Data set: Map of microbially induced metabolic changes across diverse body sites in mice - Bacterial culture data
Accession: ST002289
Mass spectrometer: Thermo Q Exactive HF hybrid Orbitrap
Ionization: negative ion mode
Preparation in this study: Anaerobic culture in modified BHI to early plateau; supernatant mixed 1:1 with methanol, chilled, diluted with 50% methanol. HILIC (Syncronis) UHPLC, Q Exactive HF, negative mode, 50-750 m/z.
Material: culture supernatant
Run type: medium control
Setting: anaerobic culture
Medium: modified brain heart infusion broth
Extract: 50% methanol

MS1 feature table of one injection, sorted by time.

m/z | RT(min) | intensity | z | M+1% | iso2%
232.931 | 4.73 | 8.6e4 | 1 | 12 | -
406.124 | 4.73 | 7.0e4 | - | - | -
293.141 | 4.73 | 5.9e4 | - | - | -
699.375 | 4.73 | 5.6e4 | 1 | 50 | -
164.011 | 4.73 | 4.2e4 | - | - | -
375.129 | 4.73 | 3.9e4 | - | - | -
246.087 | 4.73 | 3.5e4 | - | - | -
61.997 | 4.73 | 3.2e4 | - | - | -
287.123 | 4.73 | 3.1e4 | - | - | -
346.972 | 4.73 | 2.8e4 | - | - | -
328.028 | 4.73 | 2.3e4 | - | - | -
307.998 | 4.73 | 1.7e4 | - | - | -
199.108 | 4.73 | 1.7e4 | - | - | -
154.998 | 4.73 | 1.6e4 | - | - | -
442.171 | 4.73 | 1.6e4 | - | - | -
364.036 | 4.73 | 1.5e4 | - | - | -
166.008 | 4.73 | 1.5e4 | - | - | -
258.073 | 4.73 | 1.4e4 | - | - | -
262.928 | 4.73 | 1.3e4 | - | - | -
93.009 | 4.73 | 1.2e4 | - | - | -
494.198 | 4.73 | 1.1e4 | - | - | -
430.082 | 4.74 | 5.0e4 | - | - | -
312.996 | 4.74 | 4.2e4 | - | - | -
127.648 | 4.74 | 3.4e4 | - | - | -
128.423 | 4.74 | 3.2e4 | - | - | -
96.960 | 4.74 | 3.0e4 | - | - | -
267.952 | 4.74 | 2.6e4 | - | - | -
124.987 | 4.74 | 2.4e4 | - | - | -
318.998 | 4.74 | 2.3e4 | - | - | -
564.164 | 4.74 | 2.1e4 | - | - | -
233.929 | 4.74 | 2.0e4 | - | - | -
269.962 | 4.74 | 1.9e4 | - | - | -
351.999 | 4.74 | 1.7e4 | - | - | -
443.176 | 4.74 | 1.6e4 | - | - | -
82.029 | 4.74 | 1.5e4 | - | - | -
340.077 | 4.74 | 1.4e4 | - | - | -
235.032 | 4.75 | 5.4e4 | - | - | -
276.076 | 4.75 | 2.5e4 | - | - | -
210.957 | 4.75 | 2.4e4 | - | - | -
503.212 | 4.75 | 2.4e4 | - | - | -
362.874 | 4.75 | 2.2e4 | - | - | -
130.050 | 4.75 | 1.6e4 | - | - | -
169.958 | 4.75 | 1.4e4 | - | - | -
359.001 | 4.75 | 1.3e4 | - | - | -
225.933 | 4.75 | 1.2e4 | - | - | -
137.966 | 4.75 | 1.2e4 | - | - | -
446.056 | 4.75 | 1.1e4 | - | - | -
410.051 | 4.75 | 1.1e4 | - | - | -
197.042 | 4.76 | 5.2e4 | - | - | -
124.991 | 4.76 | 1.9e4 | - | - | -
98.949 | 4.76 | 1.9e4 | - | - | -
281.063 | 4.76 | 1.7e4 | - | - | -
233.971 | 4.76 | 1.5e4 | - | - | -
107.035 | 4.76 | 1.3e4 | - | - | -
127.685 | 4.76 | 1.2e4 | - | - | -
263.088 | 4.77 | 9.8e4 | - | - | -
135.044 | 4.77 | 6.5e4 | - | - | -
651.327 | 4.77 | 5.7e4 | 1 | 39 | -
169.025 | 4.77 | 2.5e4 | - | - | -
455.249 | 4.77 | 2.4e4 | - | - | -
358.004 | 4.77 | 1.6e4 | - | - | -
286.880 | 4.77 | 1.5e4 | - | - | -
166.022 | 4.77 | 1.3e4 | - | - | -
231.944 | 4.77 | 1.2e4 | - | - | -
277.072 | 4.78 | 1.0e5 | - | - | -
216.035 | 4.78 | 1.0e5 | - | - | -
273.964 | 4.78 | 9.5e4 | 1 | 11 | -
318.736 | 4.78 | 9.2e4 | - | - | -
372.158 | 4.78 | 8.9e4 | - | - | -
374.170 | 4.78 | 8.3e4 | 1 | 27 | -
422.170 | 4.78 | 6.4e4 | 1 | 21 | -
310.996 | 4.78 | 5.2e4 | - | - | -
344.108 | 4.78 | 4.6e4 | - | - | -
423.223 | 4.78 | 4.4e4 | 1 | 27 | -
334.998 | 4.78 | 3.7e4 | - | - | -
421.181 | 4.78 | 3.5e4 | - | - | -
411.223 | 4.78 | 3.2e4 | - | - | -
305.113 | 4.78 | 3.2e4 | - | - | -
347.046 | 4.78 | 2.8e4 | - | - | -
245.113 | 4.78 | 2.8e4 | - | - | -
390.868 | 4.78 | 2.5e4 | - | - | -
359.144 | 4.78 | 2.0e4 | - | - | -
219.062 | 4.78 | 1.8e4 | - | - | -
261.958 | 4.78 | 1.7e4 | - | - | -
361.008 | 4.78 | 1.6e4 | - | - | -
291.876 | 4.78 | 1.3e4 | - | - | -
332.004 | 4.78 | 1.3e4 | - | - | -
605.301 | 4.78 | 1.2e4 | - | - | -
551.212 | 4.78 | 1.1e4 | - | - | -
440.175 | 4.78 | 1.1e4 | - | - | -
211.996 | 4.79 | 6.8e4 | - | - | -
424.029 | 4.79 | 6.2e4 | - | - | -
190.071 | 4.79 | 5.1e4 | - | - | -
393.186 | 4.79 | 3.7e4 | - | - | -
61.979 | 4.79 | 3.3e4 | - | - | -
89.008 | 4.79 | 2.1e4 | - | - | -
415.136 | 4.79 | 1.8e4 | - | - | -
224.998 | 4.79 | 1.7e4 | - | - | -
151.947 | 4.79 | 1.6e4 | - | - | -
182.009 | 4.79 | 1.5e4 | - | - | -
378.983 | 4.79 | 1.4e4 | - | - | -
381.084 | 4.79 | 1.4e4 | - | - | -
400.159 | 4.79 | 1.4e4 | - | - | -
232.081 | 4.79 | 1.3e4 | - | - | -
151.020 | 4.79 | 1.2e4 | - | - | -
201.967 | 4.79 | 1.1e4 | - | - | -
306.967 | 4.80 | 7.2e4 | - | - | -
256.118 | 4.80 | 6.4e4 | - | - | -
265.110 | 4.80 | 6.2e4 | - | - | -
547.166 | 4.80 | 3.5e4 | - | - | -
309.094 | 4.80 | 3.5e4 | - | - | -
187.990 | 4.80 | 3.4e4 | - | - | -
295.946 | 4.80 | 3.1e4 | - | - | -
217.036 | 4.80 | 3.0e4 | - | - | -
212.001 | 4.80 | 2.8e4 | - | - | -
273.977 | 4.80 | 2.0e4 | - | - | -
314.991 | 4.80 | 2.0e4 | - | - | -
231.955 | 4.80 | 1.9e4 | - | - | -
436.180 | 4.80 | 1.7e4 | - | - | -
170.023 | 4.80 | 1.5e4 | - | - | -
345.128 | 4.80 | 1.3e4 | - | - | -
167.951 | 4.80 | 1.2e4 | - | - | -
244.027 | 4.80 | 1.2e4 | - | - | -
192.033 | 4.80 | 1.1e4 | - | - | -
338.170 | 4.81 | 7.8e4 | 1 | 19 | -
358.142 | 4.81 | 6.3e4 | - | - | -
260.113 | 4.81 | 5.5e4 | - | - | -
218.032 | 4.81 | 4.2e4 | - | - | -
229.959 | 4.81 | 4.1e4 | - | - | -
95.013 | 4.81 | 3.4e4 | - | - | -
227.053 | 4.81 | 2.6e4 | - | - | -
243.134 | 4.81 | 2.4e4 | - | - | -
373.123 | 4.81 | 1.9e4 | - | - | -
271.985 | 4.81 | 1.8e4 | - | - | -
116.006 | 4.81 | 1.5e4 | - | - | -
365.118 | 4.81 | 1.5e4 | - | - | -
217.930 | 4.81 | 1.5e4 | - | - | -
376.084 | 4.81 | 1.2e4 | - | - | -
275.964 | 4.81 | 1.1e4 | - | - | -
128.008 | 4.82 | 8.5e4 | - | - | -
197.025 | 4.82 | 4.1e4 | - | - | -
72.017 | 4.82 | 1.5e4 | - | - | -
388.186 | 4.83 | 8.1e4 | 1 | 21 | -
185.056 | 4.83 | 6.1e4 | - | - | -
270.090 | 4.83 | 3.9e4 | - | - | -
185.948 | 4.83 | 3.0e4 | - | - | -
312.975 | 4.83 | 2.3e4 | - | - | -
237.079 | 4.83 | 1.6e4 | - | - | -
269.113 | 4.83 | 1.4e4 | - | - | -
406.142 | 4.83 | 1.4e4 | - | - | -
252.947 | 4.83 | 1.3e4 | - | - | -
138.019 | 4.83 | 1.3e4 | - | - | -
85.029 | 4.84 | 8.4e4 | - | - | -
181.059 | 4.84 | 7.4e4 | - | - | -
162.048 | 4.84 | 5.4e4 | - | - | -
310.076 | 4.84 | 5.1e4 | - | - | -
120.038 | 4.84 | 3.4e4 | - | - | -
144.991 | 4.84 | 3.1e4 | - | - | -
248.921 | 4.84 | 2.4e4 | - | - | -
165.040 | 4.84 | 2.2e4 | - | - | -
518.233 | 4.84 | 1.4e4 | - | - | -
412.029 | 4.84 | 1.3e4 | - | - | -
130.014 | 4.85 | 9.5e4 | - | - | -
347.093 | 4.85 | 8.0e4 | 1 | 15 | -
441.197 | 4.85 | 3.9e4 | 1 | 23 | -
309.042 | 4.85 | 3.2e4 | - | - | -
207.050 | 4.85 | 2.5e4 | - | - | -
492.218 | 4.85 | 2.1e4 | - | - | -
328.150 | 4.85 | 2.1e4 | - | - | -
308.076 | 4.85 | 1.8e4 | - | - | -
119.946 | 4.85 | 1.7e4 | - | - | -
265.146 | 4.85 | 1.6e4 | - | - | -
128.931 | 4.85 | 1.5e4 | - | - | -
68.995 | 4.85 | 1.2e4 | - | - | -
83.930 | 4.85 | 1.2e4 | - | - | -
146.965 | 4.86 | 6.1e4 | - | - | -
297.078 | 4.86 | 2.2e4 | - | - | -
293.113 | 4.86 | 1.5e4 | - | - | -
244.949 | 4.86 | 1.2e4 | - | - | -
289.878 | 4.86 | 1.1e4 | - | - | -
219.033 | 4.86 | 1.1e4 | - | - | -
129.975 | 4.87 | 3.6e4 | - | - | -
224.826 | 4.87 | 2.6e4 | - | - | -
278.069 | 4.87 | 2.5e4 | - | - | -
184.072 | 4.87 | 2.1e4 | - | - | -
387.139 | 4.87 | 2.0e4 | - | - | -
63.992 | 4.87 | 2.0e4 | - | - | -
163.928 | 4.87 | 1.4e4 | - | - | -
83.013 | 4.87 | 1.2e4 | - | - | -
199.804 | 4.88 | 9.9e4 | - | - | -
185.948 | 4.88 | 3.7e4 | - | - | -
187.071 | 4.88 | 3.2e4 | - | - | -
207.918 | 4.88 | 3.1e4 | - | - | -
101.980 | 4.88 | 3.0e4 | - | - | -
222.829 | 4.88 | 2.8e4 | - | - | -
332.112 | 4.88 | 2.2e4 | - | - | -
264.009 | 4.88 | 2.0e4 | - | - | -
273.108 | 4.88 | 1.4e4 | - | - | -
229.938 | 4.88 | 1.2e4 | - | - | -
162.041 | 4.88 | 1.2e4 | - | - | -
277.972 | 4.88 | 1.1e4 | - | - | -
289.879 | 4.88 | 1.1e4 | - | - | -
375.150 | 4.89 | 7.9e4 | 1 | 18 | -
348.131 | 4.89 | 5.6e4 | 1 | 12 | -
369.114 | 4.89 | 3.3e4 | - | - | -
207.050 | 4.89 | 2.6e4 | - | - | -
397.171 | 4.89 | 2.1e4 | - | - | -
311.881 | 4.89 | 2.0e4 | - | - | -
300.043 | 4.89 | 1.3e4 | - | - | -
313.879 | 4.89 | 1.3e4 | - | - | -
395.129 | 4.90 | 9.4e4 | 1 | 16 | -
157.870 | 4.90 | 4.0e4 | - | - | -
201.801 | 4.90 | 2.1e4 | - | - | -
366.090 | 4.90 | 2.0e4 | - | - | -
246.846 | 4.90 | 1.6e4 | - | - | -
185.949 | 4.91 | 3.9e4 | - | - | -
160.007 | 4.91 | 3.3e4 | - | - | -
600.247 | 4.92 | 3.8e4 | 1 | 29 | -
283.053 | 4.92 | 3.8e4 | - | - | -
285.144 | 4.92 | 2.3e4 | - | - | -
197.056 | 4.92 | 1.9e4 | - | - | -
300.082 | 4.92 | 1.6e4 | - | - | -
113.926 | 4.92 | 1.6e4 | - | - | -
322.064 | 4.92 | 1.5e4 | - | - | -
351.103 | 4.93 | 4.1e4 | - | - | -
246.097 | 4.93 | 1.6e4 | - | - | -
127.051 | 4.93 | 1.6e4 | - | - | -
244.849 | 4.93 | 1.5e4 | - | - | -
404.181 | 4.94 | 4.0e4 | - | - | -
115.040 | 4.94 | 3.1e4 | - | - | -
125.046 | 4.94 | 1.4e4 | - | - | -
239.027 | 4.94 | 1.4e4 | - | - | -
305.069 | 4.96 | 1.0e5 | 1 | 11 | -
118.924 | 4.96 | 5.6e4 | - | - | -
413.181 | 4.96 | 1.8e4 | - | - | -
340.150 | 4.96 | 1.4e4 | - | - | -
390.115 | 4.96 | 1.2e4 | - | - | -
406.142 | 4.97 | 5.6e4 | 1 | 20 | -
185.949 | 4.97 | 3.6e4 | - | - | -
341.893 | 4.97 | 3.5e4 | - | - | -
303.919 | 4.97 | 3.5e4 | - | - | -
345.129 | 4.97 | 3.0e4 | - | - | -
305.916 | 4.97 | 2.2e4 | - | - | -
117.030 | 4.97 | 1.6e4 | - | - | -
74.024 | 4.97 | 1.5e4 | - | - | -
331.113 | 4.97 | 1.3e4 | - | - | -
175.957 | 4.97 | 1.1e4 | - | - | -
396.114 | 4.98 | 7.6e4 | 1 | 14 | -
352.088 | 4.98 | 5.5e4 | 1 | 14 | -
447.135 | 4.98 | 4.5e4 | 1 | 23 | -
339.896 | 4.98 | 3.8e4 | - | - | -
508.275 | 4.98 | 3.0e4 | 1 | 26 | -
135.031 | 4.98 | 2.9e4 | - | - | -
207.050 | 4.98 | 2.1e4 | - | - | -
268.069 | 4.98 | 2.1e4 | - | - | -
317.134 | 4.98 | 1.7e4 | - | - | -
418.096 | 4.98 | 1.6e4 | - | - | -
413.002 | 4.98 | 1.5e4 | - | - | -
535.152 | 4.98 | 1.5e4 | - | - | -
552.178 | 4.98 | 1.4e4 | - | - | -
351.033 | 4.98 | 1.2e4 | - | - | -
343.890 | 4.98 | 1.2e4 | - | - | -
357.104 | 4.98 | 1.1e4 | - | - | -
335.059 | 4.99 | 8.2e4 | 1 | 12 | -
745.354 | 4.99 | 3.6e4 | 1 | 42 | -
330.068 | 4.99 | 3.1e4 | - | - | -
440.067 | 4.99 | 1.6e4 | - | - | -
218.816 | 4.99 | 1.5e4 | - | - | -
187.041 | 4.99 | 1.3e4 | - | - | -
241.082 | 5.00 | 8.7e4 | 1 | 9 | -
348.131 | 5.00 | 7.7e4 | 1 | 13 | 33
132.030 | 5.00 | 6.6e4 | - | - | -
375.150 | 5.00 | 6.2e4 | - | - | -
303.049 | 5.00 | 4.9e4 | - | - | -
257.818 | 5.00 | 4.7e4 | - | - | -
397.171 | 5.00 | 2.5e4 | - | - | -
305.046 | 5.00 | 1.9e4 | - | - | -
181.071 | 5.00 | 1.9e4 | - | - | -
220.813 | 5.00 | 1.4e4 | - | - | -
275.087 | 5.00 | 1.2e4 | - | - | -
278.827 | 5.00 | 1.2e4 | - | - | -
461.181 | 5.00 | 1.1e4 | - | - | -
373.123 | 5.01 | 6.9e4 | - | - | -
255.821 | 5.01 | 5.3e4 | - | - | -
319.095 | 5.01 | 4.1e4 | - | - | -
456.179 | 5.01 | 3.2e4 | 1 | 28 | -
159.869 | 5.01 | 2.6e4 | - | - | -
226.082 | 5.01 | 1.3e4 | - | - | -
180.066 | 5.02 | 4.1e4 | - | - | -
168.066 | 5.02 | 1.1e4 | - | - | -
223.071 | 5.04 | 5.6e4 | 1 | 11 | -
246.061 | 5.04 | 4.0e4 | - | - | -
242.102 | 5.04 | 1.3e4 | - | - | -
403.134 | 5.04 | 1.1e4 | - | - | -
326.090 | 5.05 | 2.9e4 | - | - | -
419.155 | 5.05 | 1.6e4 | - | - | -
336.119 | 5.06 | 1.0e5 | 1 | 14 | -
334.116 | 5.06 | 4.2e4 | 1 | 14 | 39
411.223 | 5.06 | 2.9e4 | - | - | -
361.135 | 5.06 | 2.8e4 | - | - | -
353.109 | 5.06 | 2.3e4 | - | - | -
230.012 | 5.06 | 2.1e4 | - | - | -
375.129 | 5.06 | 1.9e4 | - | - | -
209.066 | 5.06 | 1.5e4 | - | - | -
259.815 | 5.06 | 1.3e4 | - | - | -
383.155 | 5.06 | 1.3e4 | - | - | -
328.087 | 5.06 | 1.2e4 | - | - | -
283.067 | 5.07 | 1.0e5 | 1 | 11 | -
346.139 | 5.07 | 5.6e4 | 1 | 19 | -
159.869 | 5.07 | 4.1e4 | - | - | -
169.833 | 5.07 | 2.9e4 | - | - | -
136.909 | 5.07 | 1.8e4 | - | - | -
582.312 | 5.07 | 1.7e4 | - | - | -
201.039 | 5.07 | 1.3e4 | - | - | -
170.056 | 5.08 | 1.1e5 | 1 | 6 | -
381.084 | 5.08 | 2.1e4 | - | - | -
169.834 | 5.08 | 1.3e4 | - | - | -
187.024 | 5.09 | 1.0e5 | - | - | -
167.836 | 5.09 | 3.5e4 | - | - | -
397.207 | 5.09 | 2.2e4 | - | - | -
375.139 | 5.09 | 1.3e4 | - | - | -
249.152 | 5.09 | 1.1e4 | - | - | -
184.072 | 5.11 | 9.4e4 | 1 | 7 | -
228.098 | 5.11 | 9.2e4 | 1 | 8 | -
249.807 | 5.11 | 6.2e4 | - | - | -
84.990 | 5.11 | 5.9e4 | - | - | -
188.948 | 5.11 | 5.2e4 | - | - | -
160.841 | 5.11 | 3.3e4 | - | - | -
455.213 | 5.11 | 3.2e4 | - | - | -
162.838 | 5.11 | 3.1e4 | - | - | -
230.066 | 5.11 | 1.9e4 | - | - | -
171.831 | 5.11 | 1.3e4 | - | - | -
434.144 | 5.11 | 1.2e4 | - | - | -
126.067 | 5.11 | 1.1e4 | - | - | -
92.929 | 5.12 | 2.1e4 | - | - | -
89.009 | 5.14 | 1.8e4 | - | - | -
324.155 | 5.14 | 1.4e4 | - | - | -
421.032 | 5.14 | 1.4e4 | - | - | -
245.042 | 5.14 | 1.2e4 | - | - | -
343.089 | 5.15 | 9.4e4 | - | - | -
159.029 | 5.15 | 4.8e4 | - | - | -
174.040 | 5.15 | 4.5e4 | - | - | -
311.079 | 5.15 | 3.4e4 | 1 | 26 | -
360.118 | 5.15 | 2.7e4 | - | - | -
338.098 | 5.15 | 2.7e4 | - | - | -
551.212 | 5.15 | 2.6e4 | 1 | 31 | -
377.027 | 5.15 | 1.6e4 | - | - | -
407.165 | 5.15 | 1.5e4 | - | - | -
375.027 | 5.15 | 1.5e4 | - | - | -
560.208 | 5.15 | 1.4e4 | - | - | -
112.040 | 5.15 | 1.3e4 | - | - | -
140.035 | 5.15 | 1.2e4 | - | - | -
276.100 | 5.15 | 1.1e4 | - | - | -
289.085 | 5.15 | 1.1e4 | - | - | -
241.082 | 5.16 | 8.3e4 | 1 | 10 | -
218.066 | 5.16 | 8.1e4 | - | - | -
562.247 | 5.16 | 5.3e4 | 1 | 27 | -
390.165 | 5.16 | 4.0e4 | - | - | -
445.153 | 5.16 | 3.9e4 | - | - | -
186.040 | 5.16 | 3.7e4 | - | - | -
370.079 | 5.16 | 3.6e4 | - | - | -
153.000 | 5.16 | 2.5e4 | - | - | -
441.233 | 5.16 | 2.2e4 | - | - | -
220.027 | 5.16 | 1.9e4 | - | - | -
351.092 | 5.16 | 1.9e4 | - | - | -
530.236 | 5.16 | 1.8e4 | - | - | -
157.050 | 5.16 | 1.4e4 | - | - | -
421.144 | 5.16 | 1.2e4 | - | - | -
594.184 | 5.16 | 1.1e4 | - | - | -
207.011 | 5.16 | 1.1e4 | - | - | -
557.255 | 5.16 | 1.1e4 | - | - | -
176.056 | 5.17 | 4.4e4 | - | - | -
217.034 | 5.17 | 3.4e4 | - | - | -
224.998 | 5.17 | 3.1e4 | - | - | -
181.062 | 5.17 | 1.9e4 | - | - | -
129.019 | 5.17 | 1.2e4 | - | - | -
217.082 | 5.17 | 1.1e4 | - | - | -
387.970 | 5.17 | 1.1e4 | - | - | -
358.160 | 5.17 | 1.1e4 | - | - | -
136.862 | 5.18 | 8.6e4 | - | - | -
142.050 | 5.18 | 5.3e4 | - | - | -
255.071 | 5.18 | 4.2e4 | - | - | -
83.014 | 5.18 | 1.6e4 | - | - | -
294.097 | 5.18 | 1.3e4 | - | - | -
200.055 | 5.19 | 7.6e4 | - | - | -
95.013 | 5.19 | 6.4e4 | - | - | -
290.033 | 5.19 | 5.1e4 | - | - | -
293.048 | 5.19 | 4.0e4 | - | - | -
535.184 | 5.19 | 3.1e4 | - | - | -
136.861 | 5.19 | 2.7e4 | - | - | -
290.102 | 5.19 | 2.2e4 | - | - | -
412.029 | 5.19 | 2.0e4 | - | - | -
115.039 | 5.19 | 1.9e4 | - | - | -
495.257 | 5.19 | 1.7e4 | - | - | -
138.859 | 5.19 | 1.3e4 | - | - | -
73.029 | 5.19 | 1.2e4 | - | - | -
233.935 | 5.19 | 1.1e4 | - | - | -
125.024 | 5.20 | 6.8e4 | - | - | -
344.090 | 5.20 | 6.3e4 | 1 | 15 | -
322.070 | 5.20 | 5.7e4 | - | - | -
